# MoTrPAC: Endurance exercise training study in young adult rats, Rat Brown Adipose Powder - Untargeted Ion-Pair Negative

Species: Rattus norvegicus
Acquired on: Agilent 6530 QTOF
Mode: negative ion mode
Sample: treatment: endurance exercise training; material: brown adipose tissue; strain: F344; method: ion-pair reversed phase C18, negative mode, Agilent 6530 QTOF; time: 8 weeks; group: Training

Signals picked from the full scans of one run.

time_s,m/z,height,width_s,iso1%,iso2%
414,752.095,2.8e3,5,-,-
414,1174.166,2.8e3,4,-,-
414,949.095,2.7e3,5,-,-
414,344.030,2.7e3,5,-,-
414,1152.183,2.7e3,5,-,-
414,385.973,2.6e3,5,-,-
414,254.078,2.5e3,4,-,-
414,429.975,2.4e3,4,-,-
414,793.046,2.4e3,6,-,-
414,467.974,2.4e3,7,-,-
414,1196.147,2.3e3,4,-,-
414,433.959,2.0e3,5,-,-
414,670.076,1.9e3,4,-,-
415,730.114,5.9e3,5,-,-
415,495.084,5.8e3,4,-,-
415,448.017,5.8e3,8,-,-
415,191.020,5.1e3,6,-,-
415,465.984,3.7e3,10,-,-
415,442.001,3.6e3,7,-,-
415,695.070,3.0e3,5,-,-
415,428.997,2.9e3,5,-,-
415,363.991,2.9e3,8,-,-
415,338.067,2.6e3,7,-,-
416,508.029,8.2e3,8,20,-
416,489.024,3.0e3,7,-,-
416,590.033,3.0e3,7,-,-
416,250.996,2.7e3,8,-,-
416,514.046,2.7e3,7,-,-
416,524.004,2.2e3,8,-,-
417,301.974,2.1e3,5,-,-
417,198.919,2.0e3,17,-,-
418,440.052,2.2e3,4,-,-
419,368.154,3.0e3,15,-,-
419,288.121,2.7e3,5,-,-
419,134.895,2.4e3,23,-,-
419,616.938,2.1e3,9,-,-
419,353.953,2.0e3,17,-,-
419,435.958,2.0e3,21,-,-
419,517.958,1.9e3,17,-,-
420,423.025,7.6e3,12,-,-
